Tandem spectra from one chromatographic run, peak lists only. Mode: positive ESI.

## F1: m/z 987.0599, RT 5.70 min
984.4673:75 828.4262:119 827.4290:250 751.4251:55 638.3440:55 584.3268:173 583.3244:365 455.2646:124 355.1659:87 344.1807:53 342.1815:98 246.1171:120 245.1132:999 148.0586:64

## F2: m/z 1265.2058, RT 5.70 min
926.4954:117 829.4380:147 828.4310:471 827.4241:999 654.3650:174 653.3582:442 636.3394:104 635.3442:103 584.3270:178 583.3239:429 453.2460:156 373.1693:130 246.1153:116 245.1130:881

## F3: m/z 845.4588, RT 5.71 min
843.3996:999 827.4254:84 749.4262:65 654.3631:65 653.3607:91 584.3230:98 583.3236:146 455.2660:102 453.2480:101 340.1629:86 246.1177:83 245.1137:586 229.1543:86 226.1172:67

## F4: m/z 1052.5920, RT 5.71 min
1032.5981:68 941.5073:105 829.4516:65 828.4349:140 827.4299:284 638.3435:76 584.3338:139 583.3246:289 455.2664:98 373.1700:81 342.1837:66 246.1176:153 245.1130:999 230.1138:86

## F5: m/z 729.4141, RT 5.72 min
584.3286:347 583.3287:656 472.2940:262 455.2705:377 345.1893:281 344.1835:999 342.1778:256 245.1194:459 229.1563:344 227.1045:502 200.1380:838 199.1104:363 197.1265:266 183.1511:263

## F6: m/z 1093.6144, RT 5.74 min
1032.5991:75 928.4984:65 927.4988:197 926.4981:440 865.4724:62 638.3548:72 584.3234:98 583.3231:262 472.2415:83 345.1834:140 344.1817:999 245.1131:75 229.1169:58 227.1041:151

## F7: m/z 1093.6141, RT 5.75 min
1032.6002:62 928.4987:78 927.4968:267 926.4955:455 865.4733:65 638.3510:59 584.3257:80 583.3223:229 472.2408:70 455.2644:66 345.1841:183 344.1816:999 227.1024:226 199.1073:74

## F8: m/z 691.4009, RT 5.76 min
584.3270:288 583.3215:999 472.2906:234 455.2658:303 344.1803:758 342.1812:385 245.1293:283 229.1181:313 227.1028:563 217.1318:292 211.1433:305 199.1064:343 183.1497:282 120.0818:246

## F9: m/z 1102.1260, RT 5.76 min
991.5446:75 991.0435:136 990.5452:134 928.4971:69 927.4993:231 926.4943:432 638.3518:65 584.3269:78 583.3228:220 472.2399:107 345.1850:182 344.1815:999 229.1199:69 227.1030:206

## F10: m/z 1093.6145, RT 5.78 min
1032.5996:76 928.5016:73 927.4977:259 926.4953:458 584.3259:82 583.3240:261 472.2404:82 455.2653:64 345.1850:180 344.1817:999 342.1825:60 229.1180:58 227.1028:188 199.1074:61

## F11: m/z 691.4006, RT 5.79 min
584.3242:339 583.3249:999 486.2725:269 455.2663:442 344.1819:995 342.1820:413 245.1278:403 229.1541:287 229.1171:300 227.1026:711 217.1331:444 211.1451:315 199.1082:450 120.0790:246

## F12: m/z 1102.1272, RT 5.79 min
1032.6088:67 991.0447:110 990.5435:121 928.5023:82 927.4988:243 926.4937:469 865.4746:60 584.3271:90 583.3244:248 472.2399:85 345.1854:186 344.1819:999 245.1140:63 227.1026:184

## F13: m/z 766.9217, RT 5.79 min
584.3278:239 583.3239:759 509.2800:250 508.2773:824 480.2818:220 455.2652:280 410.2097:236 409.2084:999 381.2141:485 344.1818:870 342.1818:214 310.1401:399 227.1023:356 169.1332:382

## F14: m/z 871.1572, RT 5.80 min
653.3608:300 638.3512:156 584.3267:176 583.3239:481 455.2648:175 453.2451:248 345.1847:157 344.1818:999 342.1804:154 340.1620:197 229.1171:119 227.1032:370 226.1185:115 199.1075:169

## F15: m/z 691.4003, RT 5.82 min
584.3258:465 583.3231:999 472.2906:337 455.2700:581 427.2690:236 344.1833:788 342.1806:490 245.1290:533 229.1184:280 227.1036:629 217.1332:317 199.1079:572 183.1485:288 120.0787:225

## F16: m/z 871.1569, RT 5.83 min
653.3604:290 638.3507:153 584.3261:171 583.3247:499 455.2640:171 453.2458:214 345.1845:165 344.1821:999 342.1821:136 340.1620:168 229.1178:121 227.1031:353 226.1190:132 199.1079:185

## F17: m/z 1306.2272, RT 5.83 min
1032.6057:110 928.4987:131 927.4979:547 926.4952:959 654.3628:166 653.3608:403 635.3479:107 584.3237:153 583.3239:414 472.2413:140 453.2464:106 345.1839:171 344.1819:999 227.1024:187

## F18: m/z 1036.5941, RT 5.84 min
927.4923:141 926.4962:262 751.4344:55 584.3247:91 583.3233:274 472.2422:80 455.2622:76 345.1856:153 344.1819:999 342.1813:76 247.1293:49 229.1175:56 227.1026:174 199.1081:70

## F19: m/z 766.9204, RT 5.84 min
584.3165:247 583.3232:567 508.2795:288 409.2051:327 345.1867:233 344.1830:999 342.1817:374 296.1973:224 245.1154:431 229.1569:308 227.1021:551 199.1098:256 197.1276:233 169.1362:216

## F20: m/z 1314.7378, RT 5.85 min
928.5001:182 927.5029:408 926.4959:784 827.4274:116 654.3599:169 653.3600:450 583.3243:380 472.2357:104 455.2608:128 454.2347:114 453.2463:98 345.1888:117 344.1816:999 227.1035:112

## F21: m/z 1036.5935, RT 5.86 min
928.4975:59 927.5008:138 926.4953:283 751.4395:59 584.3272:84 583.3255:274 472.2379:85 455.2635:102 454.2312:72 345.1873:177 344.1824:999 342.1826:79 227.1032:268 199.1082:75

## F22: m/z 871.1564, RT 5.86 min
653.3650:259 638.3471:199 584.3242:186 583.3242:675 473.2794:169 455.2681:246 453.2430:200 344.1822:999 342.1828:237 340.1620:183 229.1554:217 227.1030:467 226.1173:187 199.1079:206

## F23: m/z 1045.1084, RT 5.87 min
927.5015:152 926.4980:277 638.3478:62 584.3257:100 583.3243:219 472.2379:73 455.2639:54 454.2258:56 345.1836:183 344.1816:999 245.1145:54 229.1552:76 227.1038:186 199.1063:62

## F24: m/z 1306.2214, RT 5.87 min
1025.5575:110 928.5023:130 927.4995:403 926.4924:611 827.4289:98 653.3621:199 584.3230:118 583.3219:293 455.2638:144 345.1884:116 344.1808:999 340.1618:103 245.1116:113 227.1036:137

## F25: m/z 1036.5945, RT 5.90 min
1032.6041:303 927.4929:145 926.5020:215 828.4319:191 827.4284:476 638.3500:249 584.3303:203 583.3221:676 455.2643:216 344.1826:880 342.1795:136 245.1147:999 229.1547:142 227.1021:298

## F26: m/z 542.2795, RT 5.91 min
475.2224:358 337.2204:524 312.1548:395 284.1602:387 252.1342:325 245.1264:452 229.1538:407 218.1380:338 217.1335:657 213.0863:999 183.1482:825 155.0791:676 136.0755:497 120.0795:311

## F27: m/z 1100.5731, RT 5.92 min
1085.5529:213 1084.5466:607 1083.5441:999 1055.5582:58 926.5044:63 719.3411:59 609.3389:114 583.3220:66 365.2180:128 344.1823:226 337.2245:57 245.1155:107 229.1539:63 227.1022:51

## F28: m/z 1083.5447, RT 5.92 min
1083.5441:999 1055.5559:105 1032.6036:97 927.5001:107 926.4935:167 638.3572:87 609.3385:121 583.3218:219 365.2195:135 345.1854:82 344.1805:484 337.2202:148 229.1518:80 227.1027:118

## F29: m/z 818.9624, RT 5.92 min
710.4203:265 584.3268:234 583.3286:333 473.2751:417 455.2712:262 345.1846:224 344.1824:973 245.1213:253 229.1544:999 229.1208:396 227.1019:487 211.1447:187 199.1058:225 183.1492:260

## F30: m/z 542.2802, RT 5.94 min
475.2227:229 365.2238:212 337.2267:381 312.1533:726 284.1539:213 261.1236:212 245.1283:452 240.1721:208 217.1327:399 213.0872:999 185.0921:308 183.1495:448 155.0811:502 136.0753:252

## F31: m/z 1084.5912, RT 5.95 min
1032.6018:195 927.4995:195 926.4964:420 839.4224:139 719.3408:159 638.3491:220 609.3377:188 584.3233:172 583.3289:348 365.2162:317 345.1848:150 344.1802:999 337.2227:238 227.1044:193

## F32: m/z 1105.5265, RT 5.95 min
1105.5249:999 1086.5616:39 1085.5509:85 1084.5427:100 990.5503:13 926.4921:20 638.3458:14 610.3444:19 583.3202:21 365.2213:15 344.1826:70 308.1962:14 229.1545:14 227.1019:18

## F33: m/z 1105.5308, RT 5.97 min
1105.5270:999 1086.5603:33 1085.5570:88 1084.5414:67 927.5104:18 926.4933:21 583.3274:31 366.2204:17 344.1815:76 338.2258:16 337.2275:28 245.1147:24 229.1552:37 227.1010:16

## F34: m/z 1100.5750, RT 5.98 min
1085.5500:281 1084.5548:637 1083.5486:999 926.4899:144 839.4235:141 827.4451:130 648.3058:301 583.3184:169 365.2183:212 344.1832:384 337.2222:177 230.1151:150 229.1507:169 229.1236:137

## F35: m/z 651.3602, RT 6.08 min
536.2957:85 327.1610:107 326.1993:193 326.1620:591 299.1726:168 298.1661:999 252.0776:75 231.0894:198 229.1582:117 213.0768:217 211.1442:713 184.1541:87 183.1489:559 116.0713:194

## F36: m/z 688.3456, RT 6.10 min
460.2001:155 364.1494:168 363.1452:656 336.1533:264 335.1506:999 326.2089:254 268.0719:230 250.0598:119 229.1555:105 212.1482:77 211.1434:550 184.1546:80 183.1486:640 116.0712:146

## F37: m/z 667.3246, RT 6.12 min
624.0438:49 623.0311:194 622.0284:999 558.0140:24 540.0148:34 473.2821:95 437.1902:81 392.2219:29 358.2065:24 355.1837:29 295.1635:58 293.1101:37 292.1064:101 264.1137:107

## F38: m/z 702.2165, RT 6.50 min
429.0886:172 371.1042:261 359.0278:305 356.0691:345 355.0686:999 341.0191:276 299.0614:447 286.0101:151 285.0083:209 281.0510:237 266.9998:195 225.0446:112 223.0631:293 149.0441:138

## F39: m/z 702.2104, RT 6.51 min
429.0908:170 371.1026:186 359.0273:283 357.0656:189 356.0716:355 355.0701:999 341.0179:236 299.0621:281 285.0090:215 281.0509:156 266.9992:157 225.0397:109 223.0634:463 149.0426:102

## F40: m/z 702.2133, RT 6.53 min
430.0891:122 429.0878:183 371.1028:200 359.0290:295 357.0694:163 356.0710:269 355.0706:999 341.0189:215 299.0620:293 285.0084:179 281.0504:223 266.9997:201 225.0430:167 223.0632:415

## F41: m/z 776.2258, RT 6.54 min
445.1162:79 430.0900:113 429.0869:210 371.0993:286 359.0285:168 357.0722:162 356.0721:280 355.0709:999 341.0191:151 299.0626:256 285.0088:243 281.0516:237 267.0006:151 223.0632:236

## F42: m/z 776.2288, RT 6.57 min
430.0885:111 429.0898:266 371.1009:220 360.0285:110 359.0304:201 357.0684:156 356.0710:358 355.0708:999 341.0191:217 299.0629:252 285.0094:169 281.0524:293 267.0013:122 223.0639:252

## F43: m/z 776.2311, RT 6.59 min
429.0858:204 371.1034:303 360.0262:99 359.0271:244 357.0706:103 356.0712:330 355.0704:999 341.0202:238 299.0610:397 285.0093:269 281.0504:183 266.9995:101 225.0444:111 223.0616:372

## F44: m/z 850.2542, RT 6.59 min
445.1230:99 430.0924:109 429.0915:185 372.0996:124 371.1005:398 359.0305:165 357.0724:126 356.0706:247 355.0694:999 341.0179:215 299.0644:335 281.0515:175 266.9955:100 223.0624:192

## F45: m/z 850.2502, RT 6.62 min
445.1198:155 430.0874:77 429.0930:145 371.1010:289 359.0273:207 357.0694:121 356.0721:190 355.0703:999 341.0199:164 299.0613:283 297.0798:83 285.0052:98 281.0502:147 223.0639:165

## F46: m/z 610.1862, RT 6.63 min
400.9788:141 357.0674:147 356.0714:424 355.0692:999 300.0584:180 299.0613:244 285.0112:303 281.0499:315 267.9994:156 266.9992:203 239.0954:214 221.0830:271 167.0564:146 149.0445:228

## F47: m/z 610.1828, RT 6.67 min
415.0354:184 357.0699:278 356.0681:220 355.0724:999 310.3068:152 300.0626:137 299.0698:180 285.0107:308 282.0555:133 281.0511:153 268.0003:127 266.9979:320 239.0957:406 221.0837:323

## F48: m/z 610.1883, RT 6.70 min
400.9868:356 357.0678:303 356.0732:358 355.0704:999 327.3334:133 326.9668:210 299.0635:360 285.0098:468 281.0507:333 266.9983:283 239.0945:514 222.0837:238 221.0846:267 147.0640:162

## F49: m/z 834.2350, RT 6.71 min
429.0853:171 415.0449:176 357.0712:191 356.0757:214 355.0699:999 300.0557:124 299.0606:134 282.0508:123 281.0525:259 239.0926:116 225.0435:206 223.0730:148 221.0836:123 147.0666:128

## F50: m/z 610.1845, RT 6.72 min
489.0453:106 415.0354:119 400.9844:143 357.0651:165 356.0678:284 355.0686:999 300.0676:164 299.0636:291 285.0125:270 281.0466:188 266.9994:333 239.0935:166 221.0839:310 149.0457:181

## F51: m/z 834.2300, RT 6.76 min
429.0883:306 415.0351:138 361.0278:169 359.0251:136 357.0698:179 356.0692:447 355.0710:999 341.0178:260 299.0611:424 281.0490:302 239.0973:221 226.0491:133 221.0855:429 207.0345:165

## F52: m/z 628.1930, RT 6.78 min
371.0979:190 359.0287:167 357.0677:242 356.0704:280 355.0695:999 341.0198:180 300.0606:93 299.0607:259 285.0125:176 281.0499:193 267.0015:180 225.0405:169 224.0633:144 223.0632:467

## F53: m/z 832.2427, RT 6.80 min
503.1158:131 415.0419:157 360.0286:114 359.0257:110 357.0699:132 356.0716:396 355.0707:999 341.0173:179 300.0660:107 299.0633:254 282.0451:120 281.0534:227 239.0923:187 221.0850:287

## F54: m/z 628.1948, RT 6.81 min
371.0998:215 359.0291:143 357.0672:163 356.0717:349 355.0699:999 341.0190:238 300.0641:128 299.0616:387 285.0103:363 281.0525:314 267.0006:231 225.0430:232 223.0636:572 207.0326:135

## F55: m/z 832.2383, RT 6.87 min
415.0324:155 371.1042:210 359.0328:218 357.0680:183 356.0737:432 355.0708:999 341.0151:268 326.9688:148 299.0628:220 281.0489:190 266.9973:149 239.0958:254 222.0857:157 221.0841:427

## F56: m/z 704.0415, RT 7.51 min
645.0168:218 644.1249:48 644.0098:999 613.1356:48 602.0376:107 562.7884:49 409.1997:64 382.0079:64 368.1758:63 325.9297:51 292.8757:60 256.8918:62 255.0748:49 253.1242:54

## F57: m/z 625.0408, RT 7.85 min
623.0316:325 622.0291:999 558.0181:42 541.0105:34 540.0056:114 477.9889:46 475.9959:31 455.9865:30 393.9683:29

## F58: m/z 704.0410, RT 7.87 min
645.0654:49 645.0042:122 644.0107:999 617.9679:52 602.0142:55 600.9586:52 573.0019:50 542.9558:40 407.0036:51 377.0829:40 370.9581:42 203.0604:51 201.1309:64 176.0574:51

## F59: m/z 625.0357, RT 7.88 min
623.0317:323 622.0291:999 558.0177:47 541.0100:33 540.0059:125 477.9881:48 475.9938:32 455.9896:32 413.9801:25 393.9708:35

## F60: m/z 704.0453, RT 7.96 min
645.0244:171 644.0110:999 516.8182:46 439.1552:51 426.7737:53 346.9462:61 325.9795:59 319.9455:61 86.0931:75

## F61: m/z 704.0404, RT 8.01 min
688.3471:62 656.0054:43 646.0055:33 645.0146:136 644.0057:999 602.0294:77 417.9239:34 370.0208:39 343.9713:36 338.8960:43 196.8601:40 195.9565:32

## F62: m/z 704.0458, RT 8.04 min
685.9918:44 646.0146:37 645.0042:124 644.0090:999 623.0234:28 602.0277:59 565.2978:32 561.9864:30 535.8987:27 481.8391:29 445.8452:27 380.8819:29 312.9649:33 84.0838:35

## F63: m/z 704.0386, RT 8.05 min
685.9503:38 645.0086:198 644.0148:999 634.9385:35 601.9278:31 582.0314:37 575.8279:42 451.9215:32 381.9289:31 373.1273:38 268.9009:47 135.0045:32

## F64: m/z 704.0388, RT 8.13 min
685.9846:47 646.0254:48 645.0143:188 644.0081:999 602.0172:178 467.8402:46 460.8228:51 398.7047:55 250.0484:43 175.0370:47 84.0790:77 77.0661:50

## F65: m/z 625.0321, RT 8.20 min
623.0317:309 622.0292:999 558.0180:41 541.0080:24 540.0067:126 477.9888:46 475.9915:27 455.9869:28 393.9699:31

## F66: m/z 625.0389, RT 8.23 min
623.0321:336 622.0294:999 558.0175:43 541.0109:25 540.0065:137 477.9905:49 475.9953:27 455.9852:22 415.9735:26 413.9765:22 393.9703:21

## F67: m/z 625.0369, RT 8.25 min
623.0317:321 622.0291:999 558.0168:38 541.0089:35 540.0055:130 477.9911:51 475.9930:32 455.9860:23 415.9705:26 393.9731:26

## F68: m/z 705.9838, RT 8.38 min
705.9837:198 685.9719:60 645.0057:169 644.9445:34 644.0115:999 622.0353:113 602.0373:44 566.7710:41 539.9957:36 427.1020:37 420.1223:43 176.0618:37 84.0788:48

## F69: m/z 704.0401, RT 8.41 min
658.1527:79 645.0078:168 644.0091:999 602.0179:114 542.2464:45 507.2367:47 486.8008:51 466.8353:46 448.0357:45 354.7678:55 84.9119:46

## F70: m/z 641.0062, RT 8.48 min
603.0400:619 602.0221:999 518.7503:423 479.9430:409 372.9858:380 355.9756:390 268.1270:466 266.9157:366 162.0486:457 114.1389:595

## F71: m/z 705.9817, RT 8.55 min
705.9811:111 645.0752:46 645.0094:212 644.0117:999 622.0606:30 604.0397:38 602.0195:87 492.6796:30 457.9436:31 444.8802:37 429.8998:30 298.8573:31

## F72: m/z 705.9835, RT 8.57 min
705.9800:189 683.2932:61 645.0165:279 644.0082:999 622.0197:55 602.0314:117 541.8015:40 481.0837:39 386.9672:36 373.9269:39 242.9269:47 174.0484:37

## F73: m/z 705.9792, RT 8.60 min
705.9857:238 646.0263:68 645.0110:316 644.0143:999 622.0150:151 602.0193:271 551.8304:53 485.0762:45 435.9005:52 409.0841:50 247.9987:50 143.0771:56

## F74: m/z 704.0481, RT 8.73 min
696.3386:36 685.9684:35 646.0109:42 645.0078:100 644.0097:999 615.8567:36 602.0247:150 541.3096:35 528.7517:33 474.7327:38 410.0041:35 361.0105:54 338.1087:32 158.9603:39

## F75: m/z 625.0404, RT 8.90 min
623.0314:328 622.0294:999 558.0160:43 541.0087:27 540.0071:131 477.9892:48 475.9919:29 455.9876:30 393.9707:35

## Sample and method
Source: Staphylococcus aureus
Instrument: impact
Study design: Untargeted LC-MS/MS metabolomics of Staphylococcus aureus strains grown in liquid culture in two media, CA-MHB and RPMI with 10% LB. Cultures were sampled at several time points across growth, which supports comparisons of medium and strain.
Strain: TCH1516
Time: 3.5 h
Medium: CA-MHB
Method: positive polarity, MS2
Title: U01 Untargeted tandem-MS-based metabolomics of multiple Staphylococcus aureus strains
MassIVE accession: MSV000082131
